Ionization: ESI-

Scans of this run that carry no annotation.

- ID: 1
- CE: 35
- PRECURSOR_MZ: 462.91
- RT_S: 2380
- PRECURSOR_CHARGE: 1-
m/z	intensidad
160.84	4
218.95	7
220.94	7
403.13	4
403.84	14
404.82	100
405.83	17
415.95	3
416.93	4
//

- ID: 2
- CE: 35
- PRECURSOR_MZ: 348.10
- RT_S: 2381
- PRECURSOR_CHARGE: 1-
m/z	intensidad
206.93	95
208.06	5
278.84	6
290.87	36
303.98	100
305.03	9
//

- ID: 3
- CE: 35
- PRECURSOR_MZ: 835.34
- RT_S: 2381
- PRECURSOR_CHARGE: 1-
m/z	intensidad
599.36	39
600.41	18
601.51	3
623.23	3
641.07	38
654.98	5
673.07	100
674.28	4
771.20	8
772.30	4
803.02	81
804.22	16
//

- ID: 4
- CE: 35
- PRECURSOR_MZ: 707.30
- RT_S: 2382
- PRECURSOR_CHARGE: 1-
m/z	intensidad
462.86	8
464.82	7
550.01	30
551.14	12
642.34	4
643.23	9
647.02	9
648.86	4
657.19	23
658.23	6
673.05	24
674.05	12
675.13	100
676.16	23
689.12	33
690.24	12
//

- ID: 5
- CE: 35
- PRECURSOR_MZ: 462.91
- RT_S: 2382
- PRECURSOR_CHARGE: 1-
m/z	intensidad
218.93	5
220.93	5
394.76	4
403.14	4
404.01	17
404.84	100
405.77	14
415.18	3
415.93	3
//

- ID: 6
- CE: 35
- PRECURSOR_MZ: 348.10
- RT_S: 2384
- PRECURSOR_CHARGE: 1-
m/z	intensidad
206.99	100
208.10	4
278.93	6
281.00	4
290.85	40
304.02	98
305.11	8
//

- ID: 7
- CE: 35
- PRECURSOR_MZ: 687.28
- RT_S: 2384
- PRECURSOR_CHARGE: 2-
m/z	intensidad
640.77	10
641.54	4
664.17	100
1121.22	8
1122.34	3
//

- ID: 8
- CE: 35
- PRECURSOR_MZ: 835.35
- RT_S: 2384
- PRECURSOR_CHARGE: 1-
m/z	intensidad
589.99	3
590.86	3
591.74	6
599.28	59
600.29	19
601.44	6
641.14	37
655.11	10
673.08	100
765.73	3
766.58	4
771.14	3
786.89	3
788.87	3
789.78	3
803.07	62
804.25	10
817.34	4
//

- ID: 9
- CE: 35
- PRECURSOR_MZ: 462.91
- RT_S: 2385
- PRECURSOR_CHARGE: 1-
m/z	intensidad
162.97	3
219.00	6
220.94	6
394.97	4
403.95	19
404.79	100
405.89	13
415.55	7
//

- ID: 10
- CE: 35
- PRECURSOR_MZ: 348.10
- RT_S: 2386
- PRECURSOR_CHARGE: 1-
m/z	intensidad
206.96	98
208.05	4
278.90	7
290.84	39
304.05	100
305.08	9
//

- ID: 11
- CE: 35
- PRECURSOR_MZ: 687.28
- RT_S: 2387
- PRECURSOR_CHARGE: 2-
m/z	intensidad
582.89	4
640.82	10
641.60	7
664.15	100
1121.24	8
1122.24	3
//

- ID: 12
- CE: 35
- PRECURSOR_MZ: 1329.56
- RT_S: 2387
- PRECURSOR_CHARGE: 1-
m/z	intensidad
714.14	8
942.63	10
943.25	9
944.68	8
1104.50	42
1106.84	21
1108.11	13
1121.47	8
1123.79	12
1244.32	7
1268.62	8
1281.34	10
1283.20	100
1284.13	11
1297.88	9
1307.48	10
1309.31	12
1310.03	13
//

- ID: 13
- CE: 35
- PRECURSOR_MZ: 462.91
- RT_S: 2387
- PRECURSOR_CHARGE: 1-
m/z	intensidad
218.87	6
220.89	5
394.88	4
404.05	18
404.83	100
405.88	18
415.05	3
415.95	3
//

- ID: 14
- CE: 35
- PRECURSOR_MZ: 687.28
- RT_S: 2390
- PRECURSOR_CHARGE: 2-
m/z	intensidad
583.17	6
640.96	11
641.61	8
664.15	100
664.99	3
1121.30	7
1122.26	3
//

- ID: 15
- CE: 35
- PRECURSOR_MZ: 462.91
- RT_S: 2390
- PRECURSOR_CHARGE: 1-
m/z	intensidad
162.89	4
218.94	5
220.97	6
394.80	5
403.05	3
403.86	13
404.81	100
405.77	17
415.87	4
//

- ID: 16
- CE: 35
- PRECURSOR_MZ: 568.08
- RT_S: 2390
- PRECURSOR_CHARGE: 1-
m/z	intensidad
199.04	4
207.01	19
218.77	3
243.13	8
304.08	15
347.77	100
498.74	4
500.76	15
510.91	3
520.35	4
521.20	4
522.32	8
544.86	5
//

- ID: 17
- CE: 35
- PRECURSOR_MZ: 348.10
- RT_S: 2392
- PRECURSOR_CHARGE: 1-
m/z	intensidad
207.00	98
208.04	5
278.84	9
290.87	41
304.04	100
305.13	6
//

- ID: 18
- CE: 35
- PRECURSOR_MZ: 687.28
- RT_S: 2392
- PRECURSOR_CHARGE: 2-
m/z	intensidad
617.83	4
639.51	5
640.92	15
641.67	9
664.15	100
665.06	8
1121.39	12
1122.60	3
//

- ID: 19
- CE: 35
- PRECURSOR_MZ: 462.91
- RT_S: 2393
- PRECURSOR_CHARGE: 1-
m/z	intensidad
218.89	6
221.03	4
394.92	4
403.91	13
404.84	100
405.93	18
416.90	4
//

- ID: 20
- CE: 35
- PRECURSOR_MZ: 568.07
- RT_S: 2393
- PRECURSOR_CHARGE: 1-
m/z	intensidad
207.05	17
304.00	18
324.87	4
347.87	100
498.66	4
500.75	8
508.96	4
521.76	8
522.98	5
//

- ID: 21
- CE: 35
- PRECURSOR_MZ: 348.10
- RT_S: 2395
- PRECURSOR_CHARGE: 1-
m/z	intensidad
207.03	98
208.05	4
278.95	7
280.99	4
290.85	41
304.05	100
305.05	7
//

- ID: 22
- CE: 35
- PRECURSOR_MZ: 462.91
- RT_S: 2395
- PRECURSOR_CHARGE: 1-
m/z	intensidad
218.85	6
220.86	4
394.93	3
402.95	4
404.03	16
404.82	100
405.90	15
415.85	4
//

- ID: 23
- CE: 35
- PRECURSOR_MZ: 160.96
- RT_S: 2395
m/z	intensidad
58.97	6
71.11	12
89.10	10
92.92	4
101.05	5
113.17	4
116.00	4
124.90	94
126.83	16
130.91	10
133.09	8
133.99	5
160.82	100
//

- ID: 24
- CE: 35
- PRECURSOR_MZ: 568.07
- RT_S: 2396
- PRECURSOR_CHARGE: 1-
m/z	intensidad
207.11	31
218.84	7
243.00	7
304.15	19
322.98	4
347.91	100
432.89	5
498.61	6
499.76	8
500.55	10
507.13	4
508.66	4
520.21	5
521.02	11
521.96	6
522.75	7
546.56	4
549.11	6
//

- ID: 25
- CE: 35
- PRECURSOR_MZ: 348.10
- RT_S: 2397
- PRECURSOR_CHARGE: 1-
m/z	intensidad
207.01	94
208.02	5
278.91	8
281.01	3
290.83	37
304.01	100
305.05	7
//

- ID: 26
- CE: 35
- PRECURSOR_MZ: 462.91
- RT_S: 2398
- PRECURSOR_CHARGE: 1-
m/z	intensidad
162.87	4
219.08	5
220.97	7
394.87	4
402.82	4
403.82	15
404.80	100
405.90	14
415.77	3
//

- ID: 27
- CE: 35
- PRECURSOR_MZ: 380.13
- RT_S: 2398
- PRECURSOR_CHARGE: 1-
m/z	intensidad
242.81	3
265.14	35
266.03	4
302.08	100
303.18	17
310.70	3
335.90	3
//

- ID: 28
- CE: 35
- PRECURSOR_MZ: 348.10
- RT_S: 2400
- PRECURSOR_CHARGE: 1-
m/z	intensidad
206.96	100
208.12	5
278.99	7
281.00	3
290.88	42
304.05	99
305.08	7
//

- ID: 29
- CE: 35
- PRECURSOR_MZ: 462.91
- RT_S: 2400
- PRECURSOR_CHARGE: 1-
m/z	intensidad
218.97	3
220.99	4
394.88	5
403.91	11
404.85	100
405.94	15
//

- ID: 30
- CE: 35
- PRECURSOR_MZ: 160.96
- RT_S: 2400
m/z	intensidad
73.06	9
77.02	3
92.91	4
96.96	4
99.05	3
117.91	5
124.94	51
143.23	5
160.95	100
//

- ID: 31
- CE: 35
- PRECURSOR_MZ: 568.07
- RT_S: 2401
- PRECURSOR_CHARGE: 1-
m/z	intensidad
207.05	30
218.94	7
304.11	22
324.70	7
327.11	3
347.85	100
348.75	3
431.85	4
498.87	7
500.02	8
500.84	10
508.91	7
510.94	8
521.88	15
522.77	9
523.81	3
524.80	3
548.16	6
//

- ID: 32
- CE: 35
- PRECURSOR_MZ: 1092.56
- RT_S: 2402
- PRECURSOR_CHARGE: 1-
m/z	intensidad
1046.33	100
//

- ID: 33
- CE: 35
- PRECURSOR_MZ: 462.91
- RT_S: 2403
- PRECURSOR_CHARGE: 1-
m/z	intensidad
218.94	5
220.99	7
394.69	5
403.90	16
404.84	100
405.89	13
415.76	4
//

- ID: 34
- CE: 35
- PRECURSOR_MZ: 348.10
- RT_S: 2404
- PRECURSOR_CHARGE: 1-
m/z	intensidad
207.00	99
208.06	5
278.98	9
280.85	3
290.86	38
303.42	6
304.02	100
305.08	6
//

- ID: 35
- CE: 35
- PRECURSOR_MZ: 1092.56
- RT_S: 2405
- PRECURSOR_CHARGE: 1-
m/z	intensidad
1046.28	100
//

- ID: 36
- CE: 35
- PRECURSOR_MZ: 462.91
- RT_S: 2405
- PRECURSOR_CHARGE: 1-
m/z	intensidad
218.93	5
220.95	5
394.85	4
403.85	15
404.82	100
405.89	16
//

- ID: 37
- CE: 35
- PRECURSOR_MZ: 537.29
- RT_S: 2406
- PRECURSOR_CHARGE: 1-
m/z	intensidad
329.19	100
469.92	4
490.01	7
490.73	47
494.70	4
//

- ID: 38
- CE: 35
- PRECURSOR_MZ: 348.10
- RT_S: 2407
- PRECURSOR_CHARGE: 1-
m/z	intensidad
206.99	95
208.00	5
278.99	7
290.94	44
304.06	100
305.03	5
//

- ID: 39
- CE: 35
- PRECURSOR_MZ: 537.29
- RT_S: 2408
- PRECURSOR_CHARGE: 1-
m/z	intensidad
329.19	100
467.87	3
490.00	14
490.92	53
//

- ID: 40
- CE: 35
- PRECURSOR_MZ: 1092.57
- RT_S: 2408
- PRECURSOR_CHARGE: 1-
m/z	intensidad
1046.27	100
//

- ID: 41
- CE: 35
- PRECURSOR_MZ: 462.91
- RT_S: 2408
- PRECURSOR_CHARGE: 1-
m/z	intensidad
161.06	3
218.99	5
220.98	7
394.98	5
404.02	25
404.84	100
405.87	20
//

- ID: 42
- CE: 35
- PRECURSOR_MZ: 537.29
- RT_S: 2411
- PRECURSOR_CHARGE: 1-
m/z	intensidad
329.27	100
330.31	3
467.86	4
468.91	5
490.80	45
494.71	5
//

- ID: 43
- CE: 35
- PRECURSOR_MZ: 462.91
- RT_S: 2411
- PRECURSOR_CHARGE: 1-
m/z	intensidad
218.91	6
220.91	8
394.93	5
404.01	24
404.83	100
405.86	17
//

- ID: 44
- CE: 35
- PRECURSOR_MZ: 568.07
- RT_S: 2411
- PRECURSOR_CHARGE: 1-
m/z	intensidad
207.08	28
218.87	6
304.04	23
347.33	8
347.95	100
348.94	6
415.93	3
430.80	4
432.74	7
484.30	4
498.41	3
499.21	4
500.51	12
508.88	5
510.86	4
520.97	5
521.92	12
525.19	9
//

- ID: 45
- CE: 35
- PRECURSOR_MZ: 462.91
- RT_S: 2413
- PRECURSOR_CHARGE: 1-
m/z	intensidad
160.87	3
162.93	4
218.85	5
220.96	4
394.91	5
403.77	15
404.81	100
405.85	25
415.89	5
416.98	3
//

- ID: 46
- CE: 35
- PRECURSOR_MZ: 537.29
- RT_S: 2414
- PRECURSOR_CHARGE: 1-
m/z	intensidad
329.29	100
330.32	4
468.04	5
468.84	8
469.85	6
490.21	18
490.96	29
491.82	5
492.91	3
494.90	4
504.10	3
//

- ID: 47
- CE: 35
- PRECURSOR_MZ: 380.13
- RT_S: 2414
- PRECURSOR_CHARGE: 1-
m/z	intensidad
242.78	5
265.02	39
266.03	6
302.10	100
303.13	18
310.81	4
321.01	3
//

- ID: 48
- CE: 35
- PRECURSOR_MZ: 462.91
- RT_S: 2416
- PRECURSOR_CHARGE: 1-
m/z	intensidad
218.89	7
220.99	6
394.92	4
402.97	5
404.09	17
404.80	100
405.86	18
//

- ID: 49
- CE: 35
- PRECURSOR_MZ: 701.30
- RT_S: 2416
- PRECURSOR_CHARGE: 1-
m/z	intensidad
642.80	4
654.87	4
657.10	100
658.20	9
//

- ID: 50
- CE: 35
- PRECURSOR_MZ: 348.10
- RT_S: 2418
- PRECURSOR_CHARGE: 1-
m/z	intensidad
207.02	96
208.01	4
278.97	8
290.88	40
304.02	100
305.10	6
//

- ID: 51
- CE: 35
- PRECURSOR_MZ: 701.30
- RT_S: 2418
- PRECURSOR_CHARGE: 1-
m/z	intensidad
642.75	6
657.09	100
658.15	11
//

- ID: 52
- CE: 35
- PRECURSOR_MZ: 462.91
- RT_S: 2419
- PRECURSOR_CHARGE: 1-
m/z	intensidad
218.88	9
220.93	6
394.89	4
403.86	12
404.81	100
405.89	13
415.87	3
//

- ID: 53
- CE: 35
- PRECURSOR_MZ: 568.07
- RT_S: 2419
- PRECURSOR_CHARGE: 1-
m/z	intensidad
206.98	32
304.03	18
322.96	3
324.91	4
347.91	100
348.99	4
432.64	8
498.67	10
500.80	12
508.89	10
510.88	7
519.94	3
520.91	14
521.94	10
522.71	5
524.29	4
525.00	5
544.63	6
//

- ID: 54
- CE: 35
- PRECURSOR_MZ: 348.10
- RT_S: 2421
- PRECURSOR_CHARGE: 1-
m/z	intensidad
206.93	99
207.93	6
278.97	7
281.01	3
290.91	39
304.06	100
305.05	6
//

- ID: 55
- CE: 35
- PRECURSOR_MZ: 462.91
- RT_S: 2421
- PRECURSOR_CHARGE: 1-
m/z	intensidad
218.95	5
220.94	6
394.83	5
403.87	12
404.83	100
405.82	22
415.85	5
//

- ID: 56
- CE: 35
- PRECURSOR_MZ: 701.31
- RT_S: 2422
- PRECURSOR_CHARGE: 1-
m/z	intensidad
460.81	3
641.85	5
642.79	7
644.66	5
657.08	100
658.06	9
//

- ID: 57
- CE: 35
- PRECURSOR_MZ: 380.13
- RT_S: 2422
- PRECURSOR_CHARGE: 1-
m/z	intensidad
242.86	4
264.94	35
266.09	3
302.02	100
303.05	16
310.78	4
//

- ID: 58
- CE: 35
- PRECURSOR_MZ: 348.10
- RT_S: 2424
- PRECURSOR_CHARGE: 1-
m/z	intensidad
207.00	100
208.00	4
278.92	5
281.05	3
290.82	35
304.00	98
305.10	6
//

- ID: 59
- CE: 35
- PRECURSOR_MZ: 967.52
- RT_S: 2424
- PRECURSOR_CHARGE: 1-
m/z	intensidad
498.79	4
803.67	6
805.15	7
821.51	4
851.05	6
852.45	9
897.66	5
898.43	5
899.34	7
901.42	4
902.23	5
919.72	24
920.67	15
921.46	100
937.28	5
943.05	4
946.30	6
949.49	4
//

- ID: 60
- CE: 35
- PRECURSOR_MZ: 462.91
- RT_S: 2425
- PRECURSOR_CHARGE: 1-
m/z	intensidad
218.88	4
221.06	4
394.17	3
395.03	4
402.78	4
404.04	19
404.83	100
405.94	15
415.80	3
416.89	4
//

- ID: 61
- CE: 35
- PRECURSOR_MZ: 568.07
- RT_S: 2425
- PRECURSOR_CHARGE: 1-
m/z	intensidad
206.99	22
218.90	4
304.10	18
322.81	4
325.03	3
347.82	100
348.83	4
432.88	6
498.85	8
500.08	12
500.86	11
510.58	4
520.99	24
521.90	18
522.69	5
524.10	6
525.05	3
544.72	7
//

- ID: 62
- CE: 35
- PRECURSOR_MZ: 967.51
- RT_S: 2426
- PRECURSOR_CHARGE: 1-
m/z	intensidad
745.08	3
804.49	6
899.77	3
919.85	5
921.31	100
946.37	5
947.54	6
//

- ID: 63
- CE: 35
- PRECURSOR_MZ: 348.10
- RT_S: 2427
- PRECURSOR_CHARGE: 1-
m/z	intensidad
206.96	92
208.09	4
278.97	6
290.83	39
303.98	100
304.98	6
//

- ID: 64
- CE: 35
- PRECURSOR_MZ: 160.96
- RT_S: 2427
m/z	intensidad
59.01	7
99.88	4
103.19	3
117.11	14
124.97	65
126.00	3
127.10	5
130.96	8
131.81	3
160.88	100
//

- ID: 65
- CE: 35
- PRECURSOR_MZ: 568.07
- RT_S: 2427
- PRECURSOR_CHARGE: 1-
m/z	intensidad
207.03	21
304.02	19
322.96	5
347.20	6
347.98	100
498.71	5
501.03	4
509.31	6
510.67	4
519.40	4
520.79	31
521.89	12
522.72	5
544.45	6
545.57	3
//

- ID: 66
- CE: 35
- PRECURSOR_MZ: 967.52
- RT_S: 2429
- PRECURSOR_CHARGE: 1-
m/z	intensidad
898.67	3
919.27	10
921.30	100
923.24	3
947.11	5
//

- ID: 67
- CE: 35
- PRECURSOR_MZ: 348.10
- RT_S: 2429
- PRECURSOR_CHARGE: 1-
m/z	intensidad
207.02	100
208.11	4
278.95	6
290.87	33
303.99	99
305.04	7
//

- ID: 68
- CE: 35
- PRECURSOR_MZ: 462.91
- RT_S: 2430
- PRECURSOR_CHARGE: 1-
m/z	intensidad
218.97	6
220.91	6
394.90	5
403.00	3
404.03	20
404.82	100
405.89	14
415.83	5
//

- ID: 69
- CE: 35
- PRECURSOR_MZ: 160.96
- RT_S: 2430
m/z	intensidad
75.09	3
88.76	2
115.07	3
124.98	42
131.03	10
141.04	4
142.91	2
161.03	100
//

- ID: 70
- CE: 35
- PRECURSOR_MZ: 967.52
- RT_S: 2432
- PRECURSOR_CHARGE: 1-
m/z	intensidad
919.68	8
921.33	100
922.22	3
934.33	4
945.31	3
948.30	4
949.50	3
//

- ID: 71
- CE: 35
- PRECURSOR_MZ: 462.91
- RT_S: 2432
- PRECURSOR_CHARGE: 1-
m/z	intensidad
218.95	5
220.89	6
286.89	3
301.20	6
394.67	4
395.84	3
403.78	8
404.84	100
405.93	10
415.76	3
416.78	4
//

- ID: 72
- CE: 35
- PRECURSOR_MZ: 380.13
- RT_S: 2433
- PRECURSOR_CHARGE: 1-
m/z	intensidad
242.75	4
265.05	39
266.23	3
302.06	100
303.22	16
310.91	4
//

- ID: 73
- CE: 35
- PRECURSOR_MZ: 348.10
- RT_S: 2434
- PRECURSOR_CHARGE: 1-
m/z	intensidad
206.96	95
207.98	6
278.93	8
280.95	4
290.90	38
304.08	100
305.13	7
//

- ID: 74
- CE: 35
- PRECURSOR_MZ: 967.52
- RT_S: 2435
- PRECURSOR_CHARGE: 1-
m/z	intensidad
919.44	3
921.33	100
//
